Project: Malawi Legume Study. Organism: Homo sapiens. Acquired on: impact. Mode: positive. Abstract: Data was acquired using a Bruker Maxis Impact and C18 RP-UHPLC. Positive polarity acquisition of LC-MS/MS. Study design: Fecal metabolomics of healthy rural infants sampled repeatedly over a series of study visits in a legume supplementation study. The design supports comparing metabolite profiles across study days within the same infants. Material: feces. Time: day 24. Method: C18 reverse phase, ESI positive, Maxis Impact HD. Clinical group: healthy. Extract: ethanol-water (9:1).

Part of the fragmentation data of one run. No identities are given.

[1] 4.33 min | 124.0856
84.9585 / 46
106.0566 / 67
124.0866 / 999

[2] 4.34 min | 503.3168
140.0702 / 127
161.0916 / 116
179.0429 / 131
220.1205 / 142
303.1771 / 160
304.9112 / 127
391.2838 / 160
436.2138 / 185
501.2669 / 276
503.3227 / 999

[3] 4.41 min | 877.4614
437.2402 / 147
497.2479 / 147
508.2565 / 122
511.2710 / 122
627.3159 / 122
629.2990 / 632
630.3087 / 211
632.3251 / 248
875.4059 / 211
877.4542 / 999

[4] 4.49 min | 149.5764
86.9936 / 171
90.9475 / 151
105.0360 / 999
109.0529 / 131
117.0480 / 289
122.0190 / 256
126.9661 / 125
128.0242 / 223
129.0252 / 158
137.0282 / 289

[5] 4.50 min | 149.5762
99.0019 / 377
107.0364 / 396
117.0348 / 603
117.9972 / 320
131.0012 / 396
132.0018 / 999
132.0396 / 320
132.1019 / 358

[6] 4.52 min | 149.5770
104.0104 / 420
104.8614 / 460
105.0339 / 999
107.0838 / 480
114.9235 / 420
127.0326 / 480
127.9966 / 380
136.9332 / 420
141.0027 / 800

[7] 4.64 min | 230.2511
85.0275 / 76
109.0762 / 64
128.9812 / 87
143.0061 / 73
165.1647 / 73
166.1656 / 56
192.2014 / 84
207.1151 / 134
211.1316 / 62
230.2494 / 999

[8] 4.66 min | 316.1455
105.0340 / 76
149.0591 / 999
180.1029 / 426
181.1034 / 71
204.0347 / 43
222.0445 / 69
240.0533 / 67
246.1584 / 49
303.1690 / 230
304.1737 / 54

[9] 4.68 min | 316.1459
105.0333 / 162
127.0257 / 53
149.0600 / 999
150.0641 / 200
180.1012 / 415
222.0509 / 110
240.0540 / 209
258.0622 / 59
301.0158 / 70
303.1710 / 170

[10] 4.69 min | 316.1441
149.0598 / 999
150.0629 / 200
161.1366 / 48
180.1030 / 285
196.0665 / 46
204.0351 / 50
240.0569 / 120
258.0667 / 64
303.1739 / 149
304.1696 / 71

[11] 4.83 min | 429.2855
104.1110 / 82
125.0462 / 82
222.1453 / 85
225.1622 / 82
285.0888 / 85
315.2142 / 93
367.3028 / 144
411.2911 / 102
413.3059 / 263
429.2867 / 999

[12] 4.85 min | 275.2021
102.0916 / 742
167.1351 / 999
174.1295 / 742
206.9803 / 742
213.2460 / 799
222.1348 / 742
229.9796 / 713
233.9596 / 885
248.9918 / 685
253.1458 / 913

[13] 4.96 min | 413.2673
118.0848 / 71
135.1163 / 88
136.0899 / 65
154.0554 / 71
271.2255 / 95
293.1731 / 56
334.3569 / 73
351.1808 / 82
371.0079 / 58
413.2704 / 999

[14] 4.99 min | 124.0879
84.0638 / 67
124.0876 / 999

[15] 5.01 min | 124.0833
83.0624 / 970
84.0637 / 656
84.9594 / 999
107.0621 / 599
118.0356 / 770

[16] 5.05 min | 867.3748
149.0191 / 104
156.0167 / 86
243.0161 / 98
443.7568 / 98
453.1671 / 999
454.1761 / 220
511.2475 / 122
627.5820 / 104
806.3771 / 101
845.9135 / 89

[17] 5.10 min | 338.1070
81.0639 / 128
228.9525 / 84
232.1659 / 87
257.1237 / 103
264.0186 / 81
265.0882 / 137
289.0258 / 137
303.0425 / 97
316.9535 / 90
338.1113 / 999

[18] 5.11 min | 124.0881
83.0585 / 68
84.0460 / 37
102.9695 / 55
106.0592 / 45
107.0600 / 54
124.0873 / 999

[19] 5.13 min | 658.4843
117.0931 / 999
175.1346 / 504
233.1724 / 288
251.1928 / 132
291.0342 / 146
291.2155 / 152
349.2519 / 125
476.0431 / 146
493.2028 / 125
547.7279 / 129

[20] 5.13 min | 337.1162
128.0642 / 509
145.1000 / 568
158.9983 / 509
203.1310 / 509
259.0832 / 568
290.8593 / 529
301.1153 / 568
301.2162 / 529
312.0752 / 823
335.2198 / 999

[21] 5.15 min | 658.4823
101.1012 / 97
115.0748 / 131
117.0910 / 999
159.0940 / 71
175.1324 / 749
233.1782 / 268
234.1817 / 133
291.2186 / 166
292.2176 / 91
483.3492 / 100

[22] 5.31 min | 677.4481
129.0492 / 75
133.1046 / 75
175.0741 / 91
209.0501 / 75
221.1954 / 102
337.1023 / 158
495.2892 / 88
538.5176 / 88
605.2333 / 88
677.4465 / 999

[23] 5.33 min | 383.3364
121.1041 / 105
141.1307 / 113
147.1183 / 141
159.1233 / 105
163.1497 / 100
187.1502 / 108
331.8983 / 110
365.3284 / 158
381.2471 / 125
383.3318 / 999

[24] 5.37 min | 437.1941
84.0804 / 85
103.9835 / 88
122.0570 / 104
127.1196 / 91
267.9591 / 97
323.9730 / 88
377.1661 / 116
388.2432 / 189
395.2528 / 100
437.1946 / 999

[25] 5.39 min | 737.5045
227.1188 / 19
391.2708 / 34
423.7361 / 27
436.3495 / 18
454.0940 / 18
503.9518 / 17
634.2543 / 17
679.2507 / 17
734.5670 / 25
737.5042 / 999

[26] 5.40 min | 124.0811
84.0397 / 999
84.0556 / 866
102.9699 / 866

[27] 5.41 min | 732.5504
117.0916 / 253
184.0767 / 177
233.1735 / 215
291.2133 / 156
304.3268 / 148
351.0854 / 143
444.8330 / 143
504.0197 / 131
563.3727 / 164
732.5499 / 999

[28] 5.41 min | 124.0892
84.9561 / 82
105.0314 / 35
124.0861 / 999

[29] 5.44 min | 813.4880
95.0882 / 66
184.0702 / 97
259.0229 / 66
337.1062 / 999
338.0846 / 102
338.1116 / 224
339.1849 / 102
551.1840 / 89
552.5374 / 84
803.3454 / 69

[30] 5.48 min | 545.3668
116.0051 / 83
157.1316 / 83
164.9935 / 83
189.0957 / 89
232.7659 / 148
316.1444 / 83
354.2209 / 89
359.6835 / 86
542.2304 / 130
545.3680 / 999

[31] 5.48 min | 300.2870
97.1093 / 99
107.0844 / 86
137.0796 / 83
137.1022 / 86
221.2318 / 83
235.9645 / 83
250.1851 / 86
252.2688 / 110
282.2785 / 999
283.2856 / 163

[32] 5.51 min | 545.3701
264.0531 / 75
391.9121 / 82
431.9817 / 72
447.2169 / 85
453.2108 / 90
460.7198 / 98
461.9462 / 72
503.3147 / 124
532.0470 / 80
545.3661 / 999

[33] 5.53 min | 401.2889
84.0796 / 56
202.8411 / 94
215.1793 / 71
219.0319 / 73
253.1941 / 58
257.2184 / 69
356.9806 / 58
391.2638 / 63
399.3203 / 123
401.2889 / 999

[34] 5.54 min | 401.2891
238.9637 / 73
239.2417 / 68
319.1556 / 102
340.1728 / 52
364.2448 / 52
367.0068 / 92
376.0280 / 57
384.3105 / 65
399.3140 / 107
401.2874 / 999

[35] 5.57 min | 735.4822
117.0911 / 892
219.1140 / 963
236.9668 / 892
305.1537 / 892
400.0383 / 999
463.0726 / 892
480.8476 / 927
608.2670 / 856
610.8147 / 856
719.0546 / 892

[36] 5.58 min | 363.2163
110.0767 / 101
149.0233 / 74
166.0724 / 101
237.0262 / 71
242.9671 / 86
246.9206 / 71
329.6908 / 95
361.0666 / 89
361.1636 / 125
363.2198 / 999

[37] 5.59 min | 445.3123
121.0690 / 81
125.0627 / 70
216.1095 / 67
293.2112 / 78
297.2577 / 86
342.2079 / 78
355.4249 / 89
364.0157 / 78
443.2922 / 134
445.3150 / 999

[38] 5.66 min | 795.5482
203.1222 / 33
235.0385 / 34
508.1727 / 25
520.1383 / 25
526.3136 / 41
652.8708 / 27
657.3210 / 26
781.1528 / 27
791.6036 / 38
795.5460 / 999

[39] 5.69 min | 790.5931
117.0912 / 986
175.1335 / 241
176.1319 / 215
184.0739 / 738
185.0736 / 221
418.7307 / 215
479.2389 / 215
726.0350 / 208
773.5776 / 302
790.5916 / 999

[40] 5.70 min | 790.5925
117.0901 / 265
159.0245 / 91
159.9703 / 88
168.0390 / 96
184.0725 / 281
233.1492 / 86
372.2159 / 112
462.2595 / 171
773.5638 / 142
790.5905 / 999

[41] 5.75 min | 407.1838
91.0002 / 74
136.0142 / 110
193.1012 / 69
195.0428 / 82
232.0094 / 88
312.9993 / 74
346.0702 / 71
385.6924 / 82
405.1634 / 69
407.1802 / 999

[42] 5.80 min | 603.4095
98.9879 / 85
166.0863 / 61
205.0604 / 63
324.1147 / 67
341.3058 / 130
437.2892 / 61
481.3809 / 73
539.2675 / 164
596.7905 / 63
603.4056 / 999

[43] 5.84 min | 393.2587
95.0858 / 902
110.9756 / 902
123.1147 / 644
124.0808 / 870
155.0484 / 644
259.0113 / 999
336.8012 / 806
369.1812 / 870
371.1573 / 870
377.3213 / 806

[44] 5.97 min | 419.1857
193.0950 / 87
284.1109 / 103
321.1443 / 114
331.2140 / 117
337.2096 / 82
345.3089 / 80
355.2173 / 154
359.2057 / 82
417.3344 / 98
419.1863 / 999

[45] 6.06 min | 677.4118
118.8678 / 97
337.1078 / 130
342.0266 / 112
466.9092 / 103
538.5233 / 169
573.3661 / 178
608.8760 / 100
631.4028 / 181
631.4401 / 151
677.4127 / 999

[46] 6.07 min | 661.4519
145.0705 / 80
179.0125 / 80
281.0317 / 74
316.9505 / 74
317.0627 / 105
499.1735 / 117
528.3704 / 77
592.7230 / 101
619.4042 / 86
661.4503 / 999

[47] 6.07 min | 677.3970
245.0799 / 908
265.8784 / 999
272.0536 / 817
291.1617 / 969
299.1871 / 908
442.0131 / 908
446.2338 / 908
497.1580 / 848
497.2007 / 817
520.5145 / 969

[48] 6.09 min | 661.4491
317.0633 / 80
319.0272 / 132
388.8833 / 78
469.8441 / 83
504.7762 / 78
516.5381 / 83
522.5184 / 96
522.5594 / 70
659.3125 / 78
661.4474 / 999

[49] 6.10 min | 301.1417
87.0087 / 70
101.0571 / 60
156.0876 / 92
157.0222 / 62
200.0314 / 60
232.7317 / 75
245.2285 / 98
263.2455 / 104
277.1559 / 81
301.1445 / 999

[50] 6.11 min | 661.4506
140.9344 / 68
159.1177 / 73
184.0728 / 65
317.0608 / 68
319.1139 / 68
351.1479 / 60
476.2626 / 60
552.0215 / 62
556.9838 / 86
661.4545 / 999

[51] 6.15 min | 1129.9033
249.1831 / 45
323.2746 / 68
341.2885 / 81
342.2886 / 45
359.2955 / 999
360.3002 / 298
735.5861 / 75
753.6027 / 303
754.6099 / 180
755.6036 / 39

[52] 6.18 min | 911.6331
128.0444 / 59
317.0851 / 57
572.1661 / 61
589.0979 / 90
683.0605 / 61
842.0428 / 73
880.8452 / 159
907.6807 / 176
908.6824 / 75
911.6374 / 999

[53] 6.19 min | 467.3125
166.0859 / 94
295.2257 / 89
365.2101 / 133
422.9174 / 97
446.7536 / 105
464.2917 / 100
464.8150 / 89
465.2172 / 128
465.3058 / 150
467.3116 / 999

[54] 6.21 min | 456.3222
117.0884 / 108
313.2744 / 999
314.2767 / 318
337.0994 / 96
383.1826 / 100
393.2449 / 115
410.0058 / 91
436.2829 / 112
454.2935 / 256
454.3297 / 98

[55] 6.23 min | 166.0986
84.0420 / 136
84.9599 / 264
116.8852 / 112
124.0892 / 999
125.0721 / 87
125.9865 / 74
134.0106 / 74
140.9563 / 78
143.9934 / 65
166.0955 / 859

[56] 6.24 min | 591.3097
164.0724 / 56
299.1394 / 90
301.1576 / 63
304.1701 / 59
343.1687 / 999
344.1718 / 75
464.2204 / 58
465.2267 / 65
467.2506 / 122
589.3017 / 88

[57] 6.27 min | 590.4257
133.0847 / 134
299.1843 / 70
301.1548 / 79
303.1676 / 100
307.1522 / 73
333.1882 / 103
343.1663 / 999
344.1708 / 202
467.2477 / 124
573.4014 / 65

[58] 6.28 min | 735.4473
141.0052 / 82
184.0700 / 127
210.0861 / 89
421.2420 / 101
463.7825 / 84
690.4765 / 96
732.5048 / 87
732.5524 / 91
733.5457 / 80
735.4509 / 999

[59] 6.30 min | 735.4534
184.0716 / 148
255.1606 / 92
291.1941 / 77
306.2874 / 121
394.9730 / 73
437.0710 / 85
689.4395 / 189
698.0286 / 82
732.5461 / 133
735.4521 / 999

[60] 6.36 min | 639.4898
321.2091 / 201
337.1070 / 234
338.1087 / 91
339.2189 / 733
357.2304 / 530
358.2383 / 175
375.2420 / 327
376.2474 / 97
429.1825 / 80
639.4918 / 999

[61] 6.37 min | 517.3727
101.0725 / 52
165.1469 / 67
173.0673 / 106
236.1359 / 46
316.0344 / 52
338.1253 / 55
357.2358 / 46
365.9674 / 51
515.3168 / 64
517.3711 / 999

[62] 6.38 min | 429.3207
127.1134 / 47
140.0719 / 50
142.1300 / 52
243.2878 / 69
291.1573 / 44
311.3163 / 55
376.2444 / 108
406.1110 / 56
427.1913 / 52
429.3208 / 999

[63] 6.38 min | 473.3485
133.0580 / 48
142.0780 / 44
168.0913 / 36
246.1219 / 46
252.2822 / 40
345.2484 / 88
347.1439 / 52
415.2278 / 38
419.2430 / 36
473.3449 / 999

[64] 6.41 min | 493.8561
81.0319 / 999
86.0942 / 277
181.0245 / 269
184.0721 / 284
186.1253 / 254
216.0292 / 246
353.3087 / 238
423.0491 / 269
447.0486 / 277
457.1325 / 269

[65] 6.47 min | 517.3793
117.0907 / 66
124.0775 / 68
133.0906 / 63
179.0936 / 70
271.9537 / 80
331.1708 / 68
453.0327 / 66
508.5847 / 63
515.3051 / 63
517.3751 / 999

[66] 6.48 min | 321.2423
84.0814 / 77
133.0862 / 50
157.1073 / 72
158.0925 / 105
216.9344 / 50
226.9370 / 50
264.0224 / 67
319.1707 / 122
319.2271 / 60
321.2433 / 999

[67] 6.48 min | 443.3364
238.0211 / 95
255.1492 / 86
277.1591 / 110
293.1777 / 98
300.2646 / 92
394.9948 / 89
398.2458 / 92
423.2714 / 92
441.3338 / 131
443.3360 / 999

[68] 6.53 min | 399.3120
167.0767 / 36
228.9787 / 36
249.1882 / 49
271.0845 / 36
301.1483 / 36
311.0984 / 36
325.1307 / 34
335.0616 / 48
381.3192 / 34
399.3109 / 999

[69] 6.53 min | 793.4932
337.1080 / 66
543.0669 / 68
565.3848 / 66
698.2748 / 79
705.4363 / 68
747.4731 / 89
749.4730 / 68
789.5311 / 96
789.5843 / 75
793.4906 / 999

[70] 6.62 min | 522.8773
85.0338 / 587
117.0929 / 824
175.1279 / 777
207.1778 / 523
215.1472 / 571
273.1857 / 523
315.2372 / 555
341.2787 / 571
341.3051 / 999
514.8662 / 714

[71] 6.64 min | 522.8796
104.1103 / 672
140.0185 / 634
184.0721 / 577
233.1805 / 845
338.2760 / 596
341.2836 / 999
341.3109 / 999
377.2731 / 711
469.0144 / 634
509.4057 / 634

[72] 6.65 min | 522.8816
104.1095 / 738
166.0587 / 904
168.0353 / 928
175.1151 / 785
175.1401 / 833
233.1738 / 951
264.0624 / 880
273.1903 / 904
339.2924 / 999
421.2762 / 928

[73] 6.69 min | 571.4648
89.0613 / 510
119.9297 / 104
133.0876 / 340
177.1146 / 206
313.2825 / 84
371.2296 / 999
372.2406 / 181
501.4217 / 86
553.4250 / 224
571.4609 / 487

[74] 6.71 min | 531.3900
109.0307 / 15
119.0855 / 24
133.9776 / 17
186.0868 / 15
240.9146 / 15
319.0243 / 16
331.2218 / 15
332.9240 / 15
341.3153 / 16
531.3912 / 999

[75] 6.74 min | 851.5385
87.0446 / 85
377.2676 / 282
494.3017 / 72
497.2088 / 90
577.3225 / 78
805.5411 / 137
806.5383 / 81
847.5988 / 135
848.5744 / 105
851.5384 / 999

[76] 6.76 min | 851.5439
294.9421 / 119
332.1517 / 86
377.2711 / 224
378.2790 / 162
470.8947 / 76
478.3160 / 95
805.5171 / 167
847.6052 / 91
848.6060 / 169
851.5440 / 999

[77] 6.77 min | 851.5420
204.0833 / 129
282.1931 / 97
283.0251 / 113
322.1690 / 97
347.1538 / 97
361.0239 / 89
377.2717 / 97
805.5529 / 115
847.5649 / 118
851.5481 / 999

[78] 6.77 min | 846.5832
87.0449 / 504
140.0713 / 243
280.2717 / 277
281.0306 / 235
288.8536 / 235
309.9464 / 294
338.8919 / 260
747.5002 / 302
805.5350 / 311
846.5853 / 999

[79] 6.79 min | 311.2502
80.9452 / 490
107.9673 / 436
172.0904 / 490
189.0421 / 454
226.9296 / 581
254.0884 / 509
255.1116 / 436
270.2744 / 799
291.0170 / 654
309.1347 / 999

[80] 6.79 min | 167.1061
84.0448 / 90
84.9566 / 226
85.9669 / 111
102.9748 / 90
111.0611 / 93
124.0868 / 999
125.0813 / 84
125.9833 / 74
143.9956 / 74

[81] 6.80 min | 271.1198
83.0472 / 672
85.1010 / 999
86.1071 / 563
97.9930 / 545
126.0237 / 581
139.0711 / 654
188.1210 / 527
225.2073 / 654
230.1367 / 963
252.9680 / 599

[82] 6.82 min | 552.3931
125.0887 / 423
184.0829 / 999
216.1498 / 559
231.1188 / 406
259.1452 / 457
287.1162 / 406
315.2790 / 643
357.2375 / 559
413.2395 / 457
525.2295 / 457

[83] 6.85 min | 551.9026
81.0300 / 416
104.1090 / 687
117.0914 / 999
173.9876 / 531
175.1325 / 843
233.1803 / 895
244.1653 / 958
337.1094 / 479
490.1526 / 354
505.3595 / 552

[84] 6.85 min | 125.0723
83.0586 / 999
84.9612 / 883
97.0498 / 721
97.0662 / 441
107.0581 / 651
108.0423 / 488

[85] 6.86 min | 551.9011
81.0309 / 968
117.0936 / 905
186.1224 / 999
215.1427 / 749
233.1755 / 937
245.1519 / 515
289.0767 / 453
373.9098 / 656
472.3209 / 546
543.3949 / 671

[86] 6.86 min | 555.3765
81.0298 / 375
98.0600 / 400
117.0928 / 999
186.1304 / 724
291.1224 / 400
390.2848 / 450
403.1992 / 525
426.2643 / 425
552.4227 / 562
553.2568 / 537

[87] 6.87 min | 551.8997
117.0911 / 982
175.1351 / 796
184.0655 / 965
233.1798 / 643
244.1730 / 626
291.2192 / 999
447.3026 / 610
489.5643 / 593
518.9532 / 728
543.3747 / 898

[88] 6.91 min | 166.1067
80.9538 / 53
83.0596 / 43
84.0432 / 65
109.0758 / 60
124.0874 / 999
125.0527 / 62
148.0859 / 170
149.0751 / 74

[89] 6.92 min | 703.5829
84.9633 / 77
117.0939 / 73
158.9679 / 118
184.0738 / 999
185.9962 / 122
227.1063 / 71
326.3154 / 68
422.1833 / 60
566.5551 / 107
703.5757 / 218

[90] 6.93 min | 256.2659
93.0185 / 63
125.0232 / 53
133.0867 / 56
137.0746 / 56
203.1395 / 47
211.0609 / 49
214.9207 / 49
230.1121 / 63
239.2189 / 51
256.2668 / 999

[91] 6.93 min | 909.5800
87.0478 / 116
96.0820 / 77
178.1315 / 84
251.1240 / 80
254.9429 / 80
737.5917 / 80
863.6110 / 92
864.5833 / 183
905.6357 / 92
909.5831 / 999

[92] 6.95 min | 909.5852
87.0487 / 175
288.9276 / 107
315.0962 / 120
337.1015 / 107
805.5305 / 216
863.5655 / 153
864.5789 / 126
887.3160 / 90
906.6299 / 112
909.5853 / 999

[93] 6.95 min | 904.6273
87.0465 / 999
203.1294 / 209
352.9224 / 215
425.2636 / 163
519.2761 / 232
553.9988 / 157
682.1301 / 168
749.4908 / 163
864.5924 / 197
904.6282 / 720

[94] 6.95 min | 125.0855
85.0385 / 111
116.9757 / 54
125.0871 / 999

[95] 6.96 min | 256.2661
88.0676 / 20
100.1133 / 23
105.0014 / 20
193.0891 / 28
197.0844 / 24
217.0556 / 21
218.1255 / 30
238.1275 / 24
240.2860 / 27
256.2664 / 999

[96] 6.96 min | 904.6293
87.0458 / 437
184.8749 / 114
236.1325 / 110
321.1322 / 102
704.8807 / 98
771.1585 / 118
840.5861 / 98
861.4866 / 106
902.4571 / 161
904.6302 / 999

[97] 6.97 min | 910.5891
140.0746 / 145
145.1030 / 112
212.0410 / 112
431.3425 / 101
445.9551 / 101
475.0045 / 160
706.3069 / 119
863.5884 / 361
864.5811 / 112
910.5856 / 999

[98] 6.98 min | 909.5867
135.0100 / 56
154.9451 / 83
173.0282 / 56
259.0502 / 58
468.9237 / 61
805.5398 / 56
863.5627 / 177
905.6193 / 79
906.6360 / 90
909.5790 / 999

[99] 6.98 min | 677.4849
184.0718 / 108
225.0295 / 110
294.2668 / 97
294.9421 / 125
365.1389 / 156
537.5407 / 125
538.5214 / 169
539.5197 / 125
638.2910 / 92
677.4845 / 999

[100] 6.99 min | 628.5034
132.0647 / 238
133.0761 / 284
161.0750 / 207
251.1468 / 400
302.7776 / 261
415.2570 / 784
509.4277 / 315
518.3377 / 230
625.3513 / 323
628.5076 / 999

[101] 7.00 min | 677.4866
82.9472 / 88
148.0159 / 99
156.9515 / 102
173.0225 / 82
184.0774 / 119
365.1440 / 99
519.2288 / 82
537.4972 / 187
537.5402 / 94
677.4858 / 999

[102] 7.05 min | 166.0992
84.0478 / 64
84.9590 / 55
124.0872 / 887
125.0730 / 105
125.9711 / 48
125.9927 / 50
138.1048 / 55
151.0138 / 176
166.0984 / 999

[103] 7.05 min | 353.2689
184.0730 / 249
237.8241 / 137
243.2202 / 102
264.2697 / 134
273.1560 / 89
331.3027 / 246
338.3422 / 109
349.3233 / 99
351.2734 / 102
353.2704 / 999

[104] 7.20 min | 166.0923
82.0670 / 71
102.9728 / 69
124.0868 / 999
125.0709 / 42
125.0897 / 93
148.0874 / 74
150.0762 / 52

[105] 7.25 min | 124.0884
79.0539 / 11
83.0622 / 10
107.0864 / 8
116.9749 / 7
124.0884 / 999

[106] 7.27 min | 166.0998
81.0431 / 31
84.9607 / 28
86.0394 / 42
121.0646 / 42
124.0886 / 916
125.0840 / 32
132.0183 / 51
143.9991 / 60
149.0548 / 31
166.0984 / 999

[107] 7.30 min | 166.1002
84.0433 / 49
84.9589 / 58
119.8472 / 80
124.0885 / 999
125.0958 / 104
148.0869 / 123
150.1102 / 74
151.0234 / 104
152.0837 / 66
166.1005 / 412

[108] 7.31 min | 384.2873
109.1054 / 470
147.0691 / 441
168.1842 / 441
175.1092 / 485
179.1747 / 397
191.0178 / 382
209.1227 / 485
251.1939 / 485
321.1962 / 397
384.2823 / 999

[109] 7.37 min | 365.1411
90.9774 / 103
125.0981 / 59
137.1416 / 136
140.1151 / 68
167.1422 / 80
226.9548 / 71
286.8445 / 56
309.1445 / 86
345.2104 / 50
365.1425 / 999

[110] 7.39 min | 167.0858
80.9474 / 48
82.0276 / 73
82.0484 / 55
124.0676 / 80
124.0881 / 999
124.1329 / 52
125.0836 / 98
149.0758 / 105
150.0683 / 121
162.0066 / 66

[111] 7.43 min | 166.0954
81.0453 / 53
84.0429 / 45
107.9986 / 45
124.0888 / 999
125.0717 / 40
138.9691 / 41
148.0856 / 68

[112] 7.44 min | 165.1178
83.0603 / 69
124.0877 / 999
125.0864 / 124
125.9872 / 76
141.9844 / 66
143.9881 / 69
148.0904 / 66
150.0607 / 62
165.1145 / 975

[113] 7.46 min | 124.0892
83.0610 / 31
113.9629 / 19
124.0884 / 999

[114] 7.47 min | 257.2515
75.0409 / 87
89.0592 / 155
103.0762 / 171
111.1161 / 99
123.1163 / 96
129.0847 / 93
187.1713 / 112
219.2156 / 133
240.2776 / 99
257.2505 / 999

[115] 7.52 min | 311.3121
149.0641 / 124
189.0104 / 40
197.0866 / 48
213.1178 / 38
270.2824 / 999
271.2853 / 295
288.2922 / 129
292.1579 / 42
309.1328 / 45
311.3106 / 91

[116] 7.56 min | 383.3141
87.0438 / 141
142.1262 / 96
177.0069 / 106
184.0730 / 90
188.9784 / 138
200.0396 / 90
242.1218 / 103
321.2926 / 100
381.1422 / 164
383.3192 / 999

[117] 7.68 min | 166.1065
83.0641 / 70
84.9483 / 39
107.0544 / 50
109.0793 / 61
123.0682 / 68
124.0872 / 999
125.0797 / 166
134.0859 / 42
148.0896 / 132
151.0168 / 68

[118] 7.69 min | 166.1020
79.0440 / 40
83.0672 / 50
121.0763 / 33
124.0886 / 671
125.0693 / 33
125.8775 / 35
148.0900 / 40
149.0914 / 61
150.0582 / 42
166.0989 / 999
